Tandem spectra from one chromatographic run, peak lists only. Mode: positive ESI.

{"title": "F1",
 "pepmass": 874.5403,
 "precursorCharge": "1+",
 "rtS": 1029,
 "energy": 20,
 "peakList": [[45.033, 49], [53.038, 25], [71.072, 25], [124.998, 27], [146.980, 66], [184.072, 29], [185.076, 22], [267.266, 34], [422.879, 27], [600.496, 23], [601.519, 39], [623.488, 100], [625.505, 38], [626.520, 32], [626.638, 21], [747.479, 34], [748.481, 39], [749.499, 50], [775.968, 34], [804.534, 25], [806.557, 60], [807.561, 53], [808.574, 42], [809.585, 28], [872.313, 28], [872.529, 35], [872.637, 24], [874.539, 83]]}

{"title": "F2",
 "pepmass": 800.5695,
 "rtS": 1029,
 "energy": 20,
 "peakList": [[57.069, 3], [104.105, 3], [146.981, 9], [149.772, 3], [166.061, 3], [184.070, 100], [185.076, 22], [251.238, 3], [267.261, 4], [478.329, 3], [515.361, 3], [577.516, 3], [615.490, 3], [615.577, 3], [617.497, 3], [619.462, 4], [667.517, 3], [739.566, 3], [756.545, 3], [760.568, 3], [768.545, 3], [781.544, 5], [784.572, 3], [794.562, 3], [798.529, 8], [798.572, 3], [798.623, 3], [800.564, 13]]}

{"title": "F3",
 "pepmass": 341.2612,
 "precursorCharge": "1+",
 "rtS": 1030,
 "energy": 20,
 "peakList": [[40.960, 3], [45.914, 1], [46.065, 2], [51.973, 1], [52.974, 1], [106.071, 6], [116.998, 1], [161.106, 1], [184.071, 6], [207.090, 5], [207.993, 1], [257.258, 5], [270.193, 1], [341.263, 100]]}

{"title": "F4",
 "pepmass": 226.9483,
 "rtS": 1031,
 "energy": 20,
 "peakList": [[45.032, 57], [46.761, 9], [57.070, 100], [63.729, 9], [74.596, 9], [90.703, 9], [93.612, 9], [98.433, 9], [103.039, 9], [112.007, 9], [117.107, 9], [181.770, 9], [198.165, 9], [221.254, 9]]}

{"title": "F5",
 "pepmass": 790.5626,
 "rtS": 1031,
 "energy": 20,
 "peakList": [[45.032, 7], [86.096, 12], [124.998, 12], [146.980, 9], [147.784, 4], [184.071, 100], [185.076, 20], [186.052, 4], [186.074, 4], [269.220, 3], [535.324, 4], [557.525, 4], [597.477, 4], [603.528, 3], [607.495, 4], [612.493, 4], [625.504, 4], [666.601, 4], [731.484, 3], [752.555, 4], [753.600, 5], [760.572, 6], [780.546, 13], [788.532, 5], [788.552, 7], [788.601, 34], [788.662, 32], [790.563, 18]]}

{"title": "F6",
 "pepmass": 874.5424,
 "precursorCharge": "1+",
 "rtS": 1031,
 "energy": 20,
 "peakList": [[146.981, 89], [184.070, 26], [544.400, 19], [550.328, 22], [597.477, 17], [601.509, 25], [602.517, 17], [603.535, 24], [623.491, 100], [624.499, 26], [624.559, 16], [624.709, 19], [625.508, 80], [649.470, 26], [689.510, 19], [691.517, 20], [746.461, 42], [747.485, 63], [761.686, 20], [782.547, 27], [791.494, 21], [806.556, 61], [807.565, 30], [808.562, 44], [809.590, 35], [872.518, 17], [872.549, 22], [874.540, 81]]}

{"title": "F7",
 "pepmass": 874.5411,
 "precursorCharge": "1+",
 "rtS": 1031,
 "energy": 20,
 "peakList": [[59.081, 29], [146.982, 48], [184.071, 60], [265.247, 25], [370.347, 20], [465.228, 36], [478.320, 21], [479.324, 17], [491.247, 18], [511.938, 23], [623.493, 100], [624.495, 32], [625.508, 69], [626.512, 31], [626.575, 48], [702.981, 21], [721.470, 20], [722.470, 27], [747.484, 28], [747.542, 17], [750.593, 20], [789.489, 20], [806.559, 94], [807.554, 39], [808.574, 42], [809.578, 22], [835.657, 22], [874.537, 72]]}

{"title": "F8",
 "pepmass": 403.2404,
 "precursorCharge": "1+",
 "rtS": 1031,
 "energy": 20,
 "peakList": [[41.041, 33], [45.058, 5], [60.082, 25], [117.069, 16], [133.071, 5], [144.091, 24], [160.022, 5], [184.070, 24], [188.960, 5], [196.102, 5], [226.111, 5], [237.934, 5], [265.959, 15], [277.113, 12], [364.841, 5], [383.994, 5], [403.239, 100]]}

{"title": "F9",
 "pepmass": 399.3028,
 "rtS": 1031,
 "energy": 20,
 "peakList": [[42.242, 4], [43.054, 14], [45.042, 31], [54.115, 4], [57.070, 25], [59.532, 4], [61.176, 4], [66.366, 4], [79.054, 22], [144.138, 27], [178.501, 13], [184.072, 40], [258.224, 12], [264.263, 54], [346.536, 4], [399.303, 100]]}

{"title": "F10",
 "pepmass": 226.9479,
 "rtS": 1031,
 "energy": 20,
 "peakList": [[46.064, 100], [46.977, 24], [55.018, 78], [57.069, 97], [64.366, 24], [64.770, 24], [73.299, 24], [98.932, 24], [99.461, 24], [104.627, 24], [106.835, 24], [108.387, 24], [115.818, 24], [118.157, 24], [145.602, 24], [168.919, 24], [173.977, 24], [188.425, 24], [189.639, 24], [217.249, 24]]}

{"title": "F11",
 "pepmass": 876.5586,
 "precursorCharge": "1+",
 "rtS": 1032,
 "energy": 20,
 "peakList": [[146.980, 100], [162.952, 25], [184.072, 36], [306.246, 20], [309.079, 20], [502.319, 35], [597.489, 22], [601.516, 41], [603.526, 33], [623.489, 53], [624.492, 40], [625.503, 44], [626.507, 46], [626.576, 20], [693.541, 25], [695.513, 23], [747.493, 42], [749.498, 29], [780.540, 22], [786.220, 24], [806.525, 20], [806.556, 65], [807.556, 24], [808.572, 61], [809.574, 41], [844.609, 23], [874.537, 25], [876.560, 49]]}

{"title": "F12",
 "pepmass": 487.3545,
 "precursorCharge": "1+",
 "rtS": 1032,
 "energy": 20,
 "peakList": [[73.084, 3], [127.120, 3], [148.924, 14], [148.987, 10], [210.052, 3], [227.842, 3], [235.255, 3], [255.215, 3], [292.164, 8], [296.932, 3], [314.302, 3], [315.180, 9], [325.833, 3], [351.209, 3], [374.293, 11], [375.251, 7], [392.348, 3], [393.314, 3], [400.960, 3], [401.958, 3], [426.314, 10], [456.103, 3], [487.355, 100]]}

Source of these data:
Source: Homo sapiens
Acquired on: Bruker TIMS tof MS
Material: urine
Extract: FASP filtrate
Sample: sample source: Urine; factor: Metabolite peak Area; chromatography: Reversed phase; Bruker Intensity Solo 1.8 C18-2 (2.1 × 100 mm 1.8 μm 90 Å)
Study: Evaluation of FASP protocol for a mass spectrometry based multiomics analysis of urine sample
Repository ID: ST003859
